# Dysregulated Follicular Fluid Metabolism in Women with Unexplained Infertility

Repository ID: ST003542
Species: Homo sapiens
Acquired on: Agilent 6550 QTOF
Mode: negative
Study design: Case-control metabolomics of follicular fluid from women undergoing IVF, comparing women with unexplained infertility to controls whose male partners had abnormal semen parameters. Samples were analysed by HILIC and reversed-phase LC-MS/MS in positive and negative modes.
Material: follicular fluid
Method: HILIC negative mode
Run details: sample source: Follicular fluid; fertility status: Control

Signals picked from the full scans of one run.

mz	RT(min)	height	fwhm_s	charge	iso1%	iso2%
256.0523	13.75	5.2e2	52	-	-	-
412.1054	13.75	4.5e2	32	-	-	-
177.9058	13.75	3.9e2	29	-	-	-
481.2168	13.75	2.9e2	10	-	-	-
451.0676	13.77	9.5e2	37	-	-	-
251.0312	13.77	9.2e2	58	-	-	-
231.9265	13.77	7.4e2	4	-	-	-
614.1336	13.77	7.1e2	339	-	-	-
330.9127	13.77	4.9e2	16	-	-	-
501.1678	13.77	4.1e2	75	-	-	-
643.1046	13.78	6.8e2	20	-	-	-
154.8640	13.78	4.0e2	27	-	-	-
383.1717	13.78	3.7e2	24	-	-	-
316.0556	13.80	6.9e2	32	-	-	-
375.0886	13.80	5.7e2	18	-	-	-
218.0605	13.80	4.8e2	14	-	-	-
310.0911	13.80	4.6e2	21	-	-	-
130.9623	13.80	4.3e2	41	-	-	-
187.0652	13.80	3.9e2	12	-	-	-
329.0043	13.80	3.0e2	11	-	-	-
232.9186	13.86	6.4e2	56	-	-	-
431.1170	13.86	5.6e2	13	-	-	-
157.8584	13.86	5.6e2	45	-	-	-
397.1645	13.86	5.1e2	27	-	-	-
442.5632	13.86	4.2e2	21	-	-	-
405.1723	13.86	3.9e2	27	-	-	-
171.0142	13.90	8.4e2	22	-	-	-
291.0268	13.90	6.2e2	15	-	-	-
245.0909	13.90	5.7e2	37	-	-	-
317.0227	13.90	5.0e2	11	-	-	-
255.0141	13.90	5.0e2	19	-	-	-
367.1102	13.90	4.6e2	19	-	-	-
428.1169	13.90	3.2e2	21	-	-	-
671.0634	13.91	4.4e2	14	-	-	-
451.5670	13.91	4.2e2	16	-	-	-
339.1167	13.91	3.4e2	11	-	-	-
123.8983	13.93	4.4e2	27	-	-	-
270.9341	13.93	3.4e2	48	-	-	-
129.0513	13.93	3.1e2	5	-	-	-
405.1005	13.93	2.8e2	17	-	-	-
433.0600	13.95	4.7e2	118	-	-	-
257.9184	13.95	4.2e2	23	-	-	-
275.1002	13.95	3.1e2	11	-	-	-
524.0580	13.96	6.9e2	53	-	-	-
433.1625	13.96	5.1e2	31	-	-	-
306.0598	13.96	4.9e2	17	-	-	-
450.0606	13.98	5.4e2	59	-	-	-
391.1089	13.98	5.2e2	11	-	-	-
263.1010	13.98	4.8e2	41	-	-	-
179.8357	13.98	4.1e2	66	-	-	-
431.1106	13.98	4.0e2	11	-	-	-
192.9574	13.98	3.5e2	27	-	-	-
414.1380	14.00	6.0e2	47	-	-	-
369.0971	14.00	4.2e2	47	-	-	-
122.0208	14.00	3.6e2	32	-	-	-
190.9939	14.06	5.2e2	25	-	-	-
412.1000	14.06	2.9e2	11	-	-	-
317.0201	14.09	7.4e2	31	-	-	-
391.0842	14.09	6.9e2	11	-	-	-
487.5579	14.09	3.3e2	10	-	-	-
221.8966	14.09	3.2e2	13	-	-	-
524.5636	14.09	3.0e2	14	-	-	-
267.0648	14.11	1.3e3	31	-	-	-
187.0671	14.11	5.4e2	54	-	-	-
481.2196	14.11	4.4e2	11	-	-	-
212.9235	14.11	4.0e2	44	-	-	-
129.0157	14.11	4.0e2	58	-	-	-
424.0830	14.11	2.6e2	16	-	-	-
137.0301	14.12	9.1e2	60	-	-	-
375.0940	14.12	7.4e2	102	-	-	-
425.0798	14.12	5.9e2	22	-	-	-
445.0658	14.12	5.4e2	12	-	-	-
206.0329	14.12	4.6e2	5	-	-	-
332.0666	14.12	4.5e2	47	-	-	-
455.2049	14.12	4.3e2	34	-	-	-
424.0867	14.12	4.2e2	19	-	-	-
268.0761	14.12	3.6e2	27	-	-	-
370.1083	14.12	3.5e2	18	-	-	-
103.9158	14.12	3.2e2	10	-	-	-
108.0417	14.14	1.2e3	82	-	-	-
132.9927	14.14	7.5e2	33	-	-	-
291.0329	14.14	5.5e2	18	-	-	-
231.9255	14.14	5.5e2	43	-	-	-
378.0838	14.14	4.8e2	63	-	-	-
110.0212	14.14	3.4e2	14	-	-	-
359.0899	14.16	1.1e3	31	-	-	-
331.0991	14.16	9.8e2	46	-	-	-
287.0650	14.16	6.8e2	68	-	-	-
174.0504	14.16	6.6e2	46	-	-	-
488.1571	14.16	6.1e2	61	-	-	-
360.0991	14.16	5.8e2	28	-	-	-
258.0604	14.16	5.3e2	10	-	-	-
277.0416	14.16	4.8e2	15	-	-	-
444.0915	14.16	3.2e2	19	-	-	-
389.1084	14.17	1.1e3	94	-	-	-
471.1605	14.17	7.1e2	115	-	-	-
371.1002	14.17	7.1e2	26	-	-	-
109.0265	14.17	4.1e2	11	-	-	-
208.9083	14.19	6.2e2	24	-	-	-
473.1683	14.19	5.7e2	54	-	-	-
245.0923	14.19	5.3e2	10	-	-	-
474.1604	14.19	4.1e2	36	-	-	-
437.0708	14.19	3.3e2	10	-	-	-
136.0312	14.19	2.9e2	17	-	-	-
395.0935	14.25	5.7e2	38	-	-	-
151.0217	14.25	5.5e2	47	-	-	-
515.0546	14.25	4.2e2	18	-	-	-
342.0168	14.25	4.2e2	13	-	-	-
146.8618	14.25	3.5e2	15	-	-	-
402.1246	14.29	6.0e2	9	-	-	-
263.8834	14.29	5.6e2	42	-	-	-
473.0657	14.29	4.5e2	19	-	-	-
138.0160	14.29	4.4e2	31	-	-	-
239.0700	14.29	3.8e2	11	-	-	-
357.0819	14.30	9.3e2	94	-	-	-
289.0615	14.30	6.0e2	41	-	-	-
335.1192	14.30	5.1e2	39	-	-	-
349.0796	14.30	3.5e2	12	-	-	-
277.0479	14.32	6.6e2	26	-	-	-
306.0625	14.32	5.8e2	33	-	-	-
215.0193	14.32	5.4e2	28	-	-	-
330.0747	14.32	4.5e2	36	-	-	-
460.1603	14.32	3.7e2	18	-	-	-
208.9256	14.34	9.7e2	12	-	-	-
153.0157	14.34	6.2e2	16	-	-	-
258.0558	14.34	5.6e2	34	-	-	-
231.0225	14.34	3.7e2	13	-	-	-
237.0553	14.35	7.1e2	44	-	-	-
451.5691	14.35	4.7e2	72	-	-	-
256.0546	14.35	4.4e2	13	-	-	-
367.0518	14.35	3.4e2	11	-	-	-
402.1301	14.37	7.5e2	16	-	-	-
518.0543	14.37	4.9e2	10	-	-	-
156.8612	14.37	3.8e2	18	-	-	-
370.1097	14.37	3.5e2	13	-	-	-
405.0995	14.37	3.1e2	10	-	-	-
442.1337	14.39	4.3e2	8	-	-	-
147.0255	14.39	4.2e2	45	-	-	-
343.1007	14.39	3.4e2	11	-	-	-
314.1390	14.39	3.3e2	32	-	-	-
146.0395	14.45	3.8e2	19	-	-	-
502.0642	14.45	3.7e2	45	-	-	-
510.0514	14.45	3.2e2	15	-	-	-
339.0253	14.45	3.1e2	23	-	-	-
419.0737	14.48	5.2e2	25	-	-	-
297.0759	14.48	5.1e2	21	-	-	-
126.9005	14.48	4.5e2	94	-	-	-
333.0993	14.48	4.5e2	13	-	-	-
560.1872	14.48	3.5e2	12	-	-	-
221.8977	14.48	3.3e2	13	-	-	-
442.5622	14.48	3.2e2	27	-	-	-
273.0294	14.50	7.0e2	16	-	-	-
330.9109	14.50	5.4e2	74	-	-	-
212.9251	14.50	3.7e2	27	-	-	-
376.0937	14.50	3.4e2	13	-	-	-
319.0788	14.52	5.6e2	6	-	-	-
404.1338	14.52	4.6e2	26	-	-	-
375.8916	14.52	4.0e2	27	-	-	-
423.0814	14.53	1.1e3	155	-	-	-
206.0359	14.53	6.1e2	23	-	-	-
268.0797	14.53	4.8e2	16	-	-	-
415.1034	14.53	4.3e2	14	-	-	-
118.9765	14.53	3.3e2	14	-	-	-
339.1138	14.53	3.1e2	22	-	-	-
297.0207	14.55	8.2e2	127	-	-	-
203.7938	14.55	7.9e2	113	-	-	-
357.0858	14.55	7.6e2	15	-	-	-
425.0806	14.55	6.5e2	42	-	-	-
321.0685	14.55	6.4e2	46	-	-	-
485.1709	14.55	4.5e2	19	-	-	-
317.0155	14.55	4.4e2	12	-	-	-
192.9578	14.55	4.4e2	44	-	-	-
601.2322	14.55	3.7e2	28	-	-	-
354.0529	14.57	1.1e3	355	-	-	-
259.9147	14.57	4.1e2	27	-	-	-
147.0060	14.57	4.1e2	11	-	-	-
154.8643	14.57	3.9e2	47	-	-	-
433.1660	14.58	5.3e2	114	-	-	-
515.0530	14.58	4.6e2	11	-	-	-
309.0390	14.58	4.2e2	30	-	-	-
437.0673	14.58	3.5e2	25	-	-	-
176.9441	14.64	8.5e2	46	-	-	-
173.0057	14.64	7.5e2	30	-	-	-
234.9119	14.64	4.9e2	12	-	-	-
167.0163	14.64	4.8e2	12	-	-	-
291.0242	14.64	4.5e2	11	-	-	-
524.5598	14.64	3.5e2	51	-	-	-
473.5671	14.64	3.4e2	21	-	-	-
455.2035	14.68	4.5e2	29	-	-	-
256.0512	14.68	3.8e2	16	-	-	-
251.0286	14.70	8.3e2	28	-	-	-
299.9456	14.70	6.9e2	182	-	-	-
190.9942	14.70	5.9e2	28	-	-	-
545.2411	14.70	3.8e2	47	-	-	-
146.0406	14.71	8.7e2	32	-	-	-
617.2848	14.71	5.6e2	12	-	-	-
634.1169	14.71	4.8e2	131	-	-	-
444.0886	14.71	4.3e2	15	-	-	-
110.0217	14.71	3.3e2	23	-	-	-
233.9980	14.71	2.5e2	6	-	-	-
